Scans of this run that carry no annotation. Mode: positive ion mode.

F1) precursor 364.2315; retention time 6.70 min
140.143 : 12 / 209.150 : 6 / 224.187 : 3 / 280.165 : 8 / 292.202 : 4 / 308.197 : 3 /
346.248 : 100

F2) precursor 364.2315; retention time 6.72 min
280.240 : 4 / 292.172 : 4 / 308.272 : 4 / 319.246 : 4 / 346.249 : 100 / 347.179 : 11

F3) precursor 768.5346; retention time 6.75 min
292.230 : 9 / 293.280 : 4 / 374.292 : 3 / 376.210 : 55 / 377.316 : 5 / 392.298 : 65 /
393.290 : 100 / 398.238 : 3 / 409.297 : 4 / 415.457 : 4 / 465.322 : 3 / 467.540 : 7 /
666.420 : 6 / 724.519 : 4 / 733.509 : 15 / 738.558 : 3 / 750.539 : 24 / 751.553 : 38

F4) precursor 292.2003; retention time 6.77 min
131.100 : 6 / 163.211 : 7 / 169.201 : 12 / 180.143 : 5 / 191.141 : 6 / 209.163 : 100 /
210.100 : 27 / 218.223 : 11 / 219.127 : 11 / 221.246 : 9 / 222.144 : 6 / 232.285 : 5 /
235.126 : 9 / 236.104 : 21 / 246.236 : 4 / 256.233 : 5 / 274.220 : 81 / 275.159 : 61

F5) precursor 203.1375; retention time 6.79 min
74.008 : 100 / 112.099 : 16 / 113.132 : 15 / 133.071 : 7 / 140.123 : 18 / 145.147 : 5 /
147.181 : 6 / 155.122 : 71 / 156.148 : 4 / 157.089 : 7 / 161.087 : 41 / 170.178 : 9 /
175.126 : 27 / 185.112 : 24

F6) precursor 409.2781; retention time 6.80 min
292.217 : 8 / 293.196 : 19 / 309.185 : 4 / 333.265 : 6 / 349.311 : 4 / 361.262 : 3 /
391.395 : 18 / 392.300 : 100

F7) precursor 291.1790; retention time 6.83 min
123.130 : 6 / 149.049 : 15 / 151.177 : 7 / 163.117 : 10 / 169.139 : 21 / 179.070 : 22 /
209.160 : 18 / 217.186 : 6 / 221.145 : 27 / 231.160 : 14 / 233.125 : 16 / 235.052 : 100 /
245.192 : 13 / 249.255 : 9 / 255.175 : 11 / 263.307 : 8 / 273.218 : 97 / 274.180 : 14

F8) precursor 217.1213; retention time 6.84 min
91.063 : 3 / 100.086 : 4 / 119.122 : 8 / 123.125 : 6 / 133.152 : 6 / 135.093 : 13 /
147.133 : 10 / 149.100 : 36 / 155.162 : 8 / 159.134 : 20 / 161.063 : 24 / 167.192 : 7 /
171.184 : 7 / 173.167 : 27 / 175.106 : 37 / 189.186 : 100 / 199.207 : 75 / 200.232 : 6

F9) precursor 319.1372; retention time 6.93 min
123.049 : 7 / 149.147 : 10 / 205.109 : 6 / 219.239 : 6 / 221.107 : 15 / 233.098 : 6 /
235.157 : 7 / 249.223 : 31 / 251.119 : 9 / 259.242 : 6 / 261.236 : 12 / 263.194 : 6 /
273.099 : 100 / 277.248 : 13 / 283.172 : 9 / 291.257 : 6 / 301.176 : 84 / 302.160 : 16

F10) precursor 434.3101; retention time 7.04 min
127.094 : 7 / 350.301 : 4 / 376.269 : 100 / 388.237 : 9 / 389.243 : 25 / 392.420 : 4 /
399.130 : 7 / 416.289 : 42 / 417.262 : 17

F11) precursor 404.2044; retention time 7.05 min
359.057 : 3 / 369.151 : 4 / 376.366 : 5 / 386.314 : 10 / 387.214 : 100

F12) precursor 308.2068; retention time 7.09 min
109.107 : 5 / 115.013 : 9 / 161.102 : 5 / 193.230 : 5 / 195.108 : 10 / 207.137 : 7 /
208.123 : 6 / 221.093 : 64 / 225.137 : 5 / 235.205 : 4 / 239.224 : 8 / 249.152 : 6 /
251.141 : 13 / 253.116 : 100 / 263.201 : 13 / 273.171 : 14 / 277.101 : 44 / 291.194 : 78

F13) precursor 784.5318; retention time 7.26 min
199.209 : 7 / 393.154 : 14 / 407.420 : 15 / 408.431 : 24 / 409.302 : 100 / 415.350 : 6 /
599.573 : 14 / 721.460 : 6 / 724.314 : 10 / 746.533 : 13 / 748.574 : 15 / 749.524 : 12 /
752.583 : 6 / 754.312 : 26 / 754.990 : 55 / 766.528 : 32 / 767.457 : 32 / 775.651 : 15

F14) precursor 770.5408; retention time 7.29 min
171.175 : 14 / 227.210 : 23 / 351.121 : 12 / 379.258 : 18 / 394.392 : 26 / 395.374 : 100 /
512.256 : 13 / 554.495 : 16 / 570.444 : 19 / 651.131 : 14 / 712.427 : 14 / 735.688 : 46 /
738.517 : 18 / 740.831 : 37 / 752.600 : 57 / 753.443 : 52 / 754.315 : 26 / 762.327 : 52

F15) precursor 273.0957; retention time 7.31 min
203.109 : 12 / 213.035 : 100 / 215.186 : 4 / 217.127 : 4 / 255.156 : 13

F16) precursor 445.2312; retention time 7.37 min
239.245 : 24 / 253.216 : 15 / 255.193 : 21 / 297.334 : 16 / 309.259 : 15 / 311.282 : 20 /
343.305 : 13 / 369.438 : 15 / 371.147 : 56 / 385.287 : 19 / 387.395 : 19 / 400.343 : 16 /
409.259 : 21 / 410.205 : 18 / 413.161 : 24 / 427.258 : 100 / 428.336 : 70 / 429.120 : 87

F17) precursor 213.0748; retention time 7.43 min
111.058 : 7 / 123.132 : 4 / 125.156 : 4 / 137.125 : 3 / 139.147 : 5 / 155.147 : 5 /
157.194 : 4 / 167.058 : 70 / 177.193 : 25 / 181.190 : 6 / 185.042 : 100 / 195.155 : 96 /
196.174 : 15

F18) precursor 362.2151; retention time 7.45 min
99.047 : 19 / 111.092 : 7 / 113.073 : 11 / 123.086 : 13 / 157.063 : 7 / 169.165 : 7 /
247.278 : 12 / 248.185 : 9 / 278.244 : 6 / 279.160 : 8 / 292.194 : 16 / 302.202 : 8 /
306.334 : 8 / 316.253 : 6 / 327.269 : 5 / 330.252 : 6 / 344.277 : 53 / 345.181 : 100

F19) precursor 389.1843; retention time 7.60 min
105.094 : 100 / 106.063 : 56 / 107.062 : 15 / 119.030 : 4 / 127.024 : 14 / 128.021 : 9 /
129.016 : 5 / 247.105 : 4 / 264.092 : 8 / 265.099 : 15 / 266.133 : 4 / 267.191 : 9 /
281.150 : 7 / 282.127 : 27 / 283.118 : 43 / 332.213 : 4 / 333.146 : 13 / 371.294 : 26

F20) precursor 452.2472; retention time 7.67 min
97.074 : 20 / 99.068 : 58 / 111.115 : 14 / 113.027 : 69 / 115.091 : 22 / 123.141 : 26 /
157.127 : 15 / 322.052 : 17 / 381.256 : 19 / 392.437 : 16 / 393.442 : 18 / 394.305 : 16 /
407.398 : 19 / 417.262 : 16 / 418.274 : 16 / 434.289 : 100 / 435.263 : 87 / 443.164 : 20

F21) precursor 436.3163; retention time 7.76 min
123.158 : 7 / 157.071 : 6 / 209.176 : 9 / 251.216 : 5 / 295.231 : 6 / 306.297 : 7 /
334.254 : 6 / 376.296 : 28 / 377.274 : 78 / 378.211 : 14 / 385.247 : 4 / 391.256 : 20 /
392.281 : 5 / 401.217 : 9 / 404.304 : 4 / 406.322 : 5 / 418.310 : 54 / 419.253 : 100

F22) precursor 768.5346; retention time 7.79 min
376.322 : 23 / 377.339 : 9 / 385.295 : 7 / 391.680 : 8 / 392.316 : 28 / 393.412 : 100 /
410.367 : 6 / 529.241 : 4 / 565.845 : 3 / 615.329 : 4 / 671.466 : 3 / 683.788 : 5 /
691.706 : 4 / 725.512 : 9 / 749.421 : 4 / 750.890 : 7 / 751.627 : 34

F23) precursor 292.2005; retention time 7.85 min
123.129 : 5 / 131.113 : 9 / 169.115 : 10 / 179.115 : 7 / 180.119 : 9 / 209.101 : 100 /
210.101 : 50 / 218.177 : 9 / 219.175 : 13 / 221.114 : 15 / 222.115 : 11 / 235.219 : 17 /
236.074 : 37 / 246.991 : 6 / 260.185 : 7 / 273.269 : 5 / 274.180 : 54 / 275.147 : 61

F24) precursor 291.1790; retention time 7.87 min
149.130 : 13 / 151.080 : 8 / 163.086 : 7 / 169.178 : 18 / 177.148 : 5 / 179.044 : 23 /
209.095 : 12 / 217.188 : 5 / 221.135 : 24 / 231.181 : 6 / 233.176 : 9 / 235.082 : 100 /
245.141 : 11 / 249.248 : 9 / 255.140 : 8 / 263.205 : 6 / 273.154 : 69 / 274.098 : 11

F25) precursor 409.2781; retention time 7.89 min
123.092 : 11 / 255.136 : 7 / 277.198 : 6 / 293.125 : 6 / 307.220 : 7 / 309.335 : 9 /
327.219 : 8 / 335.226 : 14 / 336.257 : 9 / 349.252 : 16 / 351.260 : 19 / 363.316 : 8 /
364.218 : 7 / 373.220 : 13 / 377.394 : 8 / 391.299 : 100 / 392.313 : 38 / 394.311 : 17

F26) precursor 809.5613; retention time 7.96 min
376.427 : 18 / 398.327 : 33 / 416.221 : 32 / 433.355 : 13 / 434.194 : 82 / 603.362 : 14 /
625.508 : 29 / 734.951 : 12 / 749.482 : 28 / 750.754 : 15 / 751.496 : 24 / 774.568 : 24 /
777.523 : 17 / 779.966 : 100 / 791.662 : 43 / 792.536 : 96 / 793.597 : 67 / 800.687 : 65

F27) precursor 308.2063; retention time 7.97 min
140.128 : 6 / 207.092 : 100 / 208.230 : 5 / 221.276 : 3 / 224.141 : 48 / 225.146 : 13 /
250.046 : 4 / 252.213 : 7 / 253.308 : 4 / 262.171 : 4 / 272.211 : 6 / 276.343 : 3 /
280.285 : 3 / 290.223 : 45 / 291.204 : 39

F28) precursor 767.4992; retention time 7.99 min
308.267 : 4 / 374.247 : 10 / 376.380 : 10 / 392.270 : 100 / 648.447 : 4 / 737.625 : 6 /
749.515 : 11 / 750.631 : 15 / 758.804 : 4

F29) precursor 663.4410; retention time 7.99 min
121.064 : 8 / 131.070 : 9 / 133.085 : 81 / 165.090 : 20 / 175.096 : 7 / 177.111 : 30 /
191.105 : 5 / 209.117 : 10 / 221.137 : 10 / 233.189 : 19 / 259.203 : 6 / 277.215 : 70 /
321.241 : 20 / 491.283 : 25 / 495.263 : 62 / 551.326 : 100 / 603.408 : 49 / 607.388 : 59

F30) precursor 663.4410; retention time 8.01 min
551.378 : 6 / 603.398 : 61 / 607.406 : 41 / 646.367 : 100

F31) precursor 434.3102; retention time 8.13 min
304.180 : 3 / 371.260 : 6 / 374.257 : 4 / 376.327 : 100 / 389.407 : 4 / 416.412 : 15 /
417.310 : 7

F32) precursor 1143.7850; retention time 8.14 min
511.274 : 12 / 530.354 : 74 / 721.835 : 26 / 740.822 : 25 / 852.697 : 78 / 924.519 : 100 /
1053.962 : 31 / 1072.693 : 15 / 1125.603 : 25 / 1127.201 : 25

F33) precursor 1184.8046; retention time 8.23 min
308.751 : 11 / 415.474 : 9 / 669.741 : 5 / 842.515 : 10 / 894.862 : 6 / 1000.408 : 6 /
1039.594 : 7 / 1048.749 : 14 / 1064.871 : 14 / 1076.433 : 15 / 1107.984 : 8 / 1147.363 : 19 /
1148.984 : 15 / 1152.688 : 12 / 1165.524 : 14 / 1167.259 : 20 / 1167.880 : 100 / 1182.312 : 10

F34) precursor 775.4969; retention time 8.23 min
398.240 : 60 / 399.243 : 100 / 400.246 : 60

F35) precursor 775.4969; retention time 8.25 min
398.314 : 56 / 399.283 : 100 / 400.255 : 57

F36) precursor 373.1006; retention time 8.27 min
197.227 : 7 / 237.222 : 12 / 238.255 : 7 / 251.213 : 11 / 271.239 : 7 / 285.275 : 7 /
299.244 : 7 / 303.259 : 12 / 310.303 : 9 / 313.178 : 25 / 315.292 : 6 / 317.133 : 61 /
327.266 : 13 / 337.251 : 13 / 338.254 : 6 / 345.323 : 6 / 355.268 : 100 / 356.215 : 36

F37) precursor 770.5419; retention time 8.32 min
288.885 : 8 / 346.406 : 14 / 377.247 : 18 / 393.391 : 27 / 394.389 : 15 / 395.320 : 42 /
451.326 : 9 / 456.345 : 9 / 487.349 : 9 / 543.744 : 8 / 658.063 : 16 / 669.490 : 12 /
672.583 : 8 / 735.414 : 37 / 741.040 : 22 / 752.530 : 26 / 753.586 : 100 / 762.299 : 26

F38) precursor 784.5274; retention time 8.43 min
392.332 : 32 / 393.194 : 29 / 409.113 : 39 / 483.434 : 12 / 647.499 : 11 / 680.925 : 9 /
687.785 : 8 / 697.559 : 10 / 721.274 : 10 / 723.302 : 8 / 726.204 : 10 / 746.518 : 8 /
749.363 : 13 / 753.368 : 9 / 754.828 : 100 / 766.550 : 21 / 767.662 : 47 / 775.816 : 9

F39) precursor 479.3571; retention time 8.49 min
102.127 : 100 / 103.130 : 42 / 104.134 : 4 / 163.052 : 7 / 179.046 : 4 / 193.062 : 12 /
255.027 : 3 / 308.196 : 62 / 374.242 : 43 / 392.253 : 91 / 416.283 : 3 / 417.491 : 3 /
423.131 : 20

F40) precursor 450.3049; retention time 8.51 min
376.356 : 15 / 377.349 : 17 / 392.283 : 100 / 405.422 : 5 / 415.333 : 3 / 432.357 : 18 /
433.301 : 28

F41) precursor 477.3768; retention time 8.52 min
102.118 : 100 / 191.060 : 4 / 192.112 : 5 / 209.222 : 13 / 364.329 : 14 / 365.302 : 8 /
376.306 : 13 / 390.240 : 5 / 419.391 : 4 / 421.248 : 4 / 439.409 : 6 / 441.371 : 3 /
458.670 : 3 / 459.391 : 12 / 460.323 : 16 / 468.293 : 7 / 468.931 : 3 / 477.372 : 13

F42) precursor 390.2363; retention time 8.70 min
223.102 : 5 / 306.223 : 100 / 307.176 : 18 / 362.265 : 6 / 372.308 : 5

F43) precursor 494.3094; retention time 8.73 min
102.127 : 100 / 103.130 : 24 / 209.116 : 5 / 494.312 : 10

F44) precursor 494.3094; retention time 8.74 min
209.132 : 5 / 393.468 : 3 / 477.341 : 100

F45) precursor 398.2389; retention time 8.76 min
280.248 : 4 / 295.263 : 4 / 299.290 : 8 / 310.344 : 5 / 317.223 : 4 / 324.299 : 7 /
335.325 : 17 / 337.324 : 4 / 338.344 : 11 / 340.293 : 7 / 342.384 : 7 / 352.339 : 22 /
353.358 : 38 / 362.385 : 13 / 363.332 : 18 / 366.325 : 7 / 380.258 : 100 / 381.249 : 61

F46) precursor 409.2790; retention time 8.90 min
287.119 : 6 / 295.185 : 7 / 297.363 : 7 / 307.297 : 5 / 309.260 : 9 / 321.229 : 5 /
326.162 : 9 / 327.215 : 18 / 335.277 : 8 / 336.146 : 11 / 349.351 : 10 / 363.349 : 14 /
373.401 : 11 / 377.359 : 7 / 391.284 : 90 / 392.274 : 100 / 394.352 : 15 / 409.282 : 97

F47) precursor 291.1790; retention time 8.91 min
109.149 : 5 / 123.124 : 7 / 149.126 : 15 / 163.180 : 6 / 169.180 : 32 / 179.077 : 31 /
189.070 : 4 / 203.214 : 5 / 207.157 : 11 / 217.170 : 4 / 221.194 : 22 / 233.286 : 5 /
235.083 : 100 / 245.301 : 8 / 249.257 : 10 / 263.263 : 10 / 273.230 : 69 / 274.212 : 10

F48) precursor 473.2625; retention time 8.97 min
281.232 : 4 / 283.160 : 10 / 315.237 : 9 / 316.172 : 4 / 360.224 : 11 / 361.202 : 12 /
387.118 : 4 / 408.746 : 10 / 409.367 : 3 / 413.391 : 4 / 415.078 : 4 / 417.263 : 11 /
427.318 : 23 / 428.340 : 16 / 455.402 : 12 / 456.268 : 9 / 464.909 : 100

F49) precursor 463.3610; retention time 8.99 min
91.054 : 5 / 120.075 : 4 / 123.117 : 4 / 135.118 : 4 / 140.143 : 9 / 149.058 : 4 /
184.841 : 4 / 196.113 : 4 / 201.907 : 3 / 236.165 : 4 / 275.007 : 5 / 350.242 : 5 /
362.113 : 4 / 372.107 : 4 / 376.258 : 100 / 407.099 : 4 / 418.306 : 7 / 446.178 : 86

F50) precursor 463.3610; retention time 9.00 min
249.293 : 3 / 340.998 : 3 / 351.357 : 4 / 376.243 : 100 / 377.262 : 4 / 390.251 : 4 /
403.314 : 7 / 405.338 : 13 / 407.118 : 18 / 418.365 : 7 / 427.346 : 5 / 444.368 : 4 /
445.366 : 56 / 446.238 : 85 / 455.124 : 3

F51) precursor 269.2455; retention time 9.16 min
109.115 : 18 / 123.124 : 18 / 127.119 : 20 / 135.083 : 9 / 137.109 : 15 / 151.109 : 5 /
163.167 : 7 / 177.207 : 6 / 191.194 : 9 / 193.162 : 12 / 195.137 : 100 / 209.150 : 3 /
213.090 : 8 / 223.151 : 11 / 225.242 : 4 / 233.215 : 60 / 237.138 : 41 / 251.196 : 69

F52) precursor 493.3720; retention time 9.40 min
102.127 : 100

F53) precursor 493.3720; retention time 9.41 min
102.079 : 83 / 375.222 : 7 / 381.302 : 10 / 391.255 : 4 / 392.258 : 100 / 393.301 : 4 /
415.252 : 5 / 417.307 : 4 / 419.247 : 4 / 433.299 : 8 / 435.341 : 10 / 447.377 : 6 /
448.324 : 20 / 457.411 : 7 / 463.148 : 5 / 475.315 : 39 / 476.331 : 29 / 484.853 : 10

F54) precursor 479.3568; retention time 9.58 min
102.127 : 3 / 161.035 : 10 / 163.051 : 33 / 165.066 : 3 / 179.046 : 22 / 193.062 : 56 /
245.094 : 3 / 273.027 : 4 / 308.195 : 47 / 367.070 : 7 / 374.242 : 31 / 392.253 : 68 /
423.132 : 100 / 447.168 : 10

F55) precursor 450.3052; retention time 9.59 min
392.267 : 100 / 404.265 : 4 / 405.291 : 10 / 432.329 : 12 / 433.342 : 7

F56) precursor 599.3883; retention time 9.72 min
159.123 : 7 / 166.166 : 5 / 184.142 : 18 / 216.110 : 100 / 298.198 : 85 / 302.191 : 39 /
311.221 : 4 / 385.294 : 66 / 416.249 : 45 / 424.500 : 5 / 467.398 : 90 / 468.388 : 4 /
499.459 : 16 / 538.465 : 6 / 541.387 : 3 / 554.458 : 7 / 581.393 : 10 / 582.456 : 6

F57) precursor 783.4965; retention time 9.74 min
227.262 : 4 / 308.227 : 4 / 374.325 : 13 / 390.287 : 5 / 391.252 : 12 / 392.265 : 100 /
397.291 : 4 / 653.541 : 4 / 691.798 : 4 / 724.414 : 3 / 725.446 : 9 / 747.444 : 6 /
765.453 : 23 / 766.503 : 11 / 774.880 : 5

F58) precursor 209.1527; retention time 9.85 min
83.111 : 3 / 107.093 : 3 / 111.107 : 5 / 121.076 : 25 / 123.055 : 9 / 125.161 : 9 /
135.163 : 10 / 139.059 : 11 / 149.078 : 26 / 151.112 : 10 / 153.119 : 14 / 163.121 : 17 /
165.179 : 8 / 167.174 : 18 / 173.203 : 3 / 181.130 : 7 / 191.169 : 100

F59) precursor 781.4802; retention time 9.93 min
221.217 : 5 / 390.263 : 100 / 596.650 : 5 / 651.590 : 5 / 718.493 : 5 / 721.544 : 10 /
723.581 : 8 / 735.674 : 6 / 736.720 : 13 / 737.353 : 5 / 745.655 : 6 / 746.528 : 7 /
749.655 : 6 / 750.906 : 8 / 751.729 : 12 / 763.455 : 20 / 764.459 : 42 / 773.523 : 10

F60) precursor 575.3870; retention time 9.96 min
515.355 : 24 / 558.371 : 100 / 559.404 : 11

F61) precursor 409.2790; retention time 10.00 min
123.080 : 70 / 123.117 : 35 / 137.097 : 49 / 149.058 : 100 / 160.891 : 30 / 161.137 : 28 /
170.014 : 35 / 177.089 : 32 / 233.149 : 41 / 321.201 : 49 / 348.715 : 34 / 363.254 : 33 /
366.850 : 28 / 373.308 : 95 / 391.314 : 43 / 404.863 : 35

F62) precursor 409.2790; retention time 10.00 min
140.162 : 4 / 149.177 : 4 / 237.143 : 3 / 255.260 : 4 / 277.219 : 3 / 290.051 : 3 /
293.202 : 3 / 311.363 : 4 / 321.311 : 4 / 335.319 : 4 / 349.347 : 8 / 351.390 : 3 /
353.198 : 5 / 363.346 : 9 / 373.417 : 9 / 381.190 : 4 / 391.319 : 100 / 392.324 : 44

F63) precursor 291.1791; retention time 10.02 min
89.093 : 4 / 123.085 : 6 / 133.049 : 4 / 149.106 : 10 / 151.085 : 32 / 163.214 : 4 /
169.152 : 28 / 179.114 : 25 / 203.214 : 6 / 207.115 : 6 / 221.161 : 34 / 229.241 : 5 /
233.202 : 4 / 235.075 : 100 / 245.186 : 7 / 249.302 : 6 / 273.222 : 84 / 274.287 : 4

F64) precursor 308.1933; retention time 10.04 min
207.115 : 100 / 224.127 : 43 / 225.165 : 9 / 290.230 : 15 / 291.160 : 19

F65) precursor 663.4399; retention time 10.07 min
121.064 : 14 / 131.070 : 7 / 133.085 : 90 / 147.080 : 11 / 165.090 : 27 / 177.111 : 29 /
191.106 : 8 / 209.116 : 14 / 233.189 : 40 / 259.204 : 8 / 277.215 : 82 / 321.242 : 12 /
439.201 : 13 / 491.283 : 11 / 495.263 : 100 / 551.326 : 75 / 603.409 : 12 / 607.387 : 27

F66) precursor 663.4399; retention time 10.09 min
551.311 : 6 / 603.431 : 65 / 607.370 : 33 / 645.824 : 9 / 646.427 : 100 / 647.031 : 3

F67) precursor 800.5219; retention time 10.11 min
227.223 : 20 / 409.393 : 9 / 615.532 : 7 / 681.627 : 5 / 694.564 : 6 / 738.511 : 5 /
742.659 : 6 / 747.839 : 11 / 762.246 : 5 / 764.871 : 7 / 765.731 : 37 / 770.405 : 18 /
774.230 : 7 / 782.711 : 30 / 783.580 : 79 / 784.653 : 5 / 791.778 : 100 / 792.623 : 15

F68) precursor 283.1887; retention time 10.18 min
95.085 : 12 / 109.101 : 22 / 123.116 : 23 / 135.080 : 12 / 151.148 : 14 / 153.090 : 10 /
163.148 : 27 / 165.163 : 40 / 181.085 : 12 / 191.142 : 15 / 195.137 : 79 / 205.158 : 19 /
209.153 : 59 / 233.153 : 27 / 251.163 : 22 / 265.178 : 15 / 265.215 : 22 / 283.188 : 100

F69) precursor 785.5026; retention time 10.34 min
99.043 : 4 / 133.085 : 28 / 139.072 : 9 / 177.112 : 11 / 207.999 : 4 / 227.200 : 100

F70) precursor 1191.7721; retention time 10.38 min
295.146 : 29 / 598.756 : 54 / 640.490 : 43 / 687.453 : 20 / 701.501 : 27 / 715.933 : 53 /
900.647 : 45 / 906.513 : 26 / 908.364 : 49 / 911.872 : 23 / 975.760 : 33 / 1001.854 : 59 /
1115.526 : 46 / 1128.781 : 50 / 1131.905 : 100 / 1156.868 : 94 / 1161.742 : 47 / 1174.194 : 21

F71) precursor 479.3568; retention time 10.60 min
367.264 : 4 / 392.297 : 100 / 419.313 : 4 / 434.363 : 5 / 461.332 : 12 / 462.252 : 6

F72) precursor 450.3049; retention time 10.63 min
348.265 : 4 / 363.440 : 4 / 387.098 : 6 / 390.471 : 4 / 392.249 : 100 / 394.258 : 5 /
404.493 : 3 / 405.344 : 11 / 406.450 : 4 / 414.255 : 4 / 415.186 : 3 / 418.290 : 5 /
431.413 : 4 / 432.412 : 37 / 433.380 : 19 / 441.953 : 3

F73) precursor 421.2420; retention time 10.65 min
319.202 : 100 / 337.192 : 17 / 375.285 : 7 / 376.303 : 26 / 403.347 : 3

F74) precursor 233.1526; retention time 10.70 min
95.124 : 5 / 107.124 : 12 / 109.084 : 14 / 111.140 : 8 / 123.090 : 9 / 135.065 : 56 /
149.132 : 44 / 151.155 : 7 / 163.116 : 80 / 173.112 : 8 / 175.172 : 15 / 177.191 : 77 /
187.167 : 13 / 189.196 : 10 / 191.212 : 40 / 205.105 : 40 / 215.154 : 100 / 233.155 : 58

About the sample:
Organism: Homo sapiens
MS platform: LTQ Orbitrap Velos
This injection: extract: MPLEx chloroform phase (lipids); treatment: icMERS-CoV infection; method: lipidomics, positive mode, HSS T3 column, LTQ Orbitrap Velos; time: 12 h; material: primary human microvascular endothelial cells
Study: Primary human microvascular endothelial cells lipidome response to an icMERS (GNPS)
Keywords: omics, lipidomics, MERS-CoV
